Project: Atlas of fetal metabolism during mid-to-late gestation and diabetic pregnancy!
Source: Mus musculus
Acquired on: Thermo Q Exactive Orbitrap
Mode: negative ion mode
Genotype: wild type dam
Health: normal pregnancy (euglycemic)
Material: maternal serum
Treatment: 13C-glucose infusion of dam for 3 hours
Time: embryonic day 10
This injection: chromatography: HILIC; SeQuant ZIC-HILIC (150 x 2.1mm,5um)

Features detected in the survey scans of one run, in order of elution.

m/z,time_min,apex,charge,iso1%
536.7805,18.42,2.4e4,-,-
184.9656,18.48,1.8e5,-,-
162.9588,18.48,8.5e4,-,-
182.8985,18.48,7.5e4,-,-
334.8944,18.48,5.2e4,-,-
476.8148,18.48,2.3e4,-,-
430.8165,18.48,2.0e4,-,-
182.9985,18.48,1.8e4,-,-
264.9072,18.48,1.8e4,-,-
188.9378,18.54,3.7e5,1,3
228.9305,18.54,2.5e5,-,-
206.9484,18.54,1.4e5,-,-
294.9021,18.54,9.2e4,-,-
182.9955,18.54,2.9e4,-,-
182.9384,18.60,4.7e4,-,-
266.9280,18.60,4.1e4,-,-
320.8893,18.60,2.8e4,-,-
352.8400,18.60,2.0e4,-,-
426.8531,18.60,1.5e4,-,-
166.9558,18.66,1.3e5,-,-
171.9587,18.66,2.6e4,-,-
300.9154,18.66,2.3e4,-,-
182.8966,18.72,8.5e4,-,-
158.9423,18.72,4.1e4,-,-
342.8712,18.72,2.4e4,-,-
146.9643,18.72,1.9e4,-,-
272.9205,18.78,2.9e4,-,-
182.9871,18.90,7.7e4,-,-
185.0266,18.90,2.9e4,-,-
101.0592,19.02,3.3e5,-,-
200.9559,19.02,9.9e4,-,-
312.9128,19.02,3.8e4,-,-
330.8582,19.02,3.3e4,-,-
224.9144,19.08,4.2e4,-,-
183.0288,19.32,8.9e4,-,-
95.0035,19.32,2.0e4,-,-
460.8406,19.38,2.6e4,-,-
260.9223,19.38,2.6e4,-,-
105.0362,19.44,1.5e4,-,-
234.9435,19.50,5.5e4,-,-
316.8909,19.50,2.7e4,-,-
103.9973,19.50,2.0e4,-,-
438.8589,19.50,1.9e4,-,-
294.9102,19.56,7.4e4,-,-
94.9813,19.56,2.0e4,-,-
183.0266,19.62,7.5e4,-,-
118.9499,19.68,3.1e4,-,-
386.8451,19.74,1.9e4,-,-
182.9417,19.80,1.8e4,-,-
276.9001,19.86,4.0e4,-,-
256.9011,19.92,2.8e4,-,-
193.0248,19.98,1.8e4,-,-
182.9454,20.04,2.6e4,-,-
352.8942,20.04,2.3e4,-,-
254.9179,20.10,3.1e5,-,-
232.9358,20.10,2.5e4,-,-
355.8764,20.10,2.3e4,-,-
182.9544,20.16,7.2e4,-,-
182.9558,20.16,7.0e4,-,-
184.9512,20.16,2.4e4,-,-
136.9605,20.16,1.7e4,-,-
118.0074,20.16,1.5e4,-,-
376.8588,20.22,7.6e4,1,21
178.9740,20.22,4.2e4,-,-
294.9223,20.22,1.5e4,-,-
101.0592,20.28,3.5e5,-,-
120.9706,20.28,2.4e5,-,-
336.8664,20.28,9.1e4,1,16
184.9858,20.28,3.5e4,-,-
194.9630,20.28,3.4e4,-,-
436.8239,20.28,3.1e4,-,-
182.9903,20.33,1.0e5,-,-
182.8981,20.33,9.6e4,-,-
232.9482,20.33,4.2e4,-,-
96.9585,20.33,1.8e4,-,-
525.9706,20.33,1.5e4,-,-
182.9375,20.45,9.3e4,-,-
184.9343,20.45,2.4e4,-,-
274.9174,20.45,1.4e4,-,-
134.9839,20.51,9.5e4,-,-
183.0286,20.51,8.8e4,-,-
520.8064,20.51,2.8e4,1,29
78.9574,20.51,2.3e4,-,-
234.9559,20.51,1.5e4,-,-
192.0214,20.62,3.2e4,-,-
430.8713,20.62,1.9e4,-,-
414.8813,20.62,1.6e4,-,-
254.9295,20.68,3.7e4,-,-
356.8739,20.68,1.3e4,-,-
183.0265,20.74,6.8e4,-,-
492.8333,20.74,2.0e4,-,-
182.8961,20.80,8.5e4,-,-
182.9545,20.80,6.5e4,-,-
182.9467,20.80,2.6e4,-,-
184.9521,20.80,2.3e4,-,-
311.1674,20.80,1.9e4,-,-
256.9147,20.85,2.3e4,-,-
416.8303,20.85,2.0e4,-,-
182.9792,20.91,2.9e4,-,-
447.9940,20.97,1.8e4,-,-
182.9976,21.03,2.3e4,-,-
251.9460,21.08,4.9e4,-,-
316.8812,21.14,2.4e4,-,-
174.9658,21.14,1.9e4,-,-
182.8978,21.20,8.5e4,-,-
292.9151,21.20,3.8e4,-,-
312.9022,21.20,1.5e4,-,-
354.8768,21.26,1.4e5,-,-
314.8845,21.37,2.1e5,-,-
332.8947,21.37,9.2e4,-,-
183.0262,21.37,6.4e4,-,-
173.9685,21.44,2.3e4,-,-
156.9472,21.44,1.3e4,-,-
166.0499,21.49,3.4e4,-,-
328.9235,21.55,3.4e5,1,17
198.9480,21.55,3.0e4,-,-
184.9517,21.55,2.1e4,-,-
182.9299,21.61,7.0e4,-,-
492.8580,21.61,2.2e4,-,-
566.8378,21.73,1.7e4,-,-
630.7759,21.73,1.5e4,-,-
235.9522,21.79,2.5e4,-,-
448.8687,21.79,1.5e4,-,-
315.8838,21.90,3.5e4,-,-
308.0561,21.90,1.4e4,-,-
183.0288,21.96,9.4e4,-,-
255.9174,21.96,3.8e4,-,-
547.9524,21.96,1.6e4,-,-
250.9465,22.02,5.0e5,-,-
272.9285,22.02,1.5e4,-,-
176.9343,22.08,6.6e4,-,-
182.9544,22.08,6.4e4,-,-
288.0690,22.08,2.3e4,-,-
198.9161,22.08,1.7e4,-,-
194.9509,22.14,2.0e5,-,-
182.9869,22.14,8.2e4,-,-
252.9433,22.14,3.4e4,-,-
184.9514,22.14,2.3e4,-,-
372.9130,22.14,1.9e4,-,-
526.8454,22.14,1.8e4,-,-
172.9687,22.19,4.3e5,-,-
154.9581,22.19,1.0e5,-,-
114.9499,22.19,4.5e4,-,-
330.9204,22.19,3.5e4,-,-
370.8920,22.19,2.7e4,-,-
183.0288,22.25,9.7e4,-,-
160.9631,22.25,4.1e4,-,-
354.9017,22.25,2.2e4,-,-
154.9705,22.31,6.8e4,-,-
243.9793,22.31,3.9e4,-,-
176.9403,22.31,2.9e4,-,-
138.9812,22.31,1.8e4,-,-
436.8643,22.31,1.5e4,-,-
182.9557,22.42,5.7e4,-,-
276.9246,22.42,3.3e4,-,-
245.9763,22.42,1.6e4,-,-
121.0390,22.48,1.7e4,-,-
183.0271,22.54,9.2e4,-,-
182.9379,22.59,6.6e4,-,-
333.8945,22.59,1.6e4,-,-
124.0387,22.65,2.6e4,-,-
112.9343,22.65,2.0e4,-,-
109.0391,22.71,3.4e4,-,-
125.0339,22.71,1.8e4,-,-
136.0499,22.71,1.8e4,-,-
312.0098,22.76,7.8e4,-,-
290.0280,22.76,6.6e4,-,-
106.0394,22.76,4.5e4,-,-
179.0544,22.76,4.0e4,-,-
377.9811,22.76,3.8e4,-,-
83.0234,22.76,2.3e4,-,-
316.0434,22.76,2.1e4,-,-
414.8430,22.82,7.6e4,1,21
134.9714,22.82,6.9e4,-,-
194.9385,22.82,6.5e4,-,-
272.0175,22.82,4.3e4,-,-
156.9534,22.82,3.0e4,-,-
234.9311,22.82,2.8e4,-,-
498.8237,22.82,2.6e4,-,-
514.7993,22.82,1.6e4,-,-
325.1826,22.88,2.0e5,1,20
182.9373,22.88,9.4e4,-,-
392.8614,22.88,9.0e4,1,19
154.9456,22.88,8.5e4,-,-
297.1516,22.88,8.3e4,1,23
339.1982,22.88,5.2e4,-,-
174.9530,22.88,4.0e4,-,-
291.1989,22.88,2.0e4,-,-
94.9913,22.93,3.8e5,-,-
311.1673,22.93,2.2e5,1,19
406.9004,22.93,1.7e5,1,20
235.1200,22.93,1.3e5,1,15
292.1906,22.93,7.4e4,1,19
221.1532,22.93,5.0e4,-,-
264.1593,22.93,3.8e4,-,-
184.9344,22.93,3.1e4,-,-
276.1955,22.93,2.8e4,-,-
253.1434,22.93,2.5e4,-,-
235.1323,22.93,2.1e4,-,-
148.9507,22.93,1.9e4,-,-
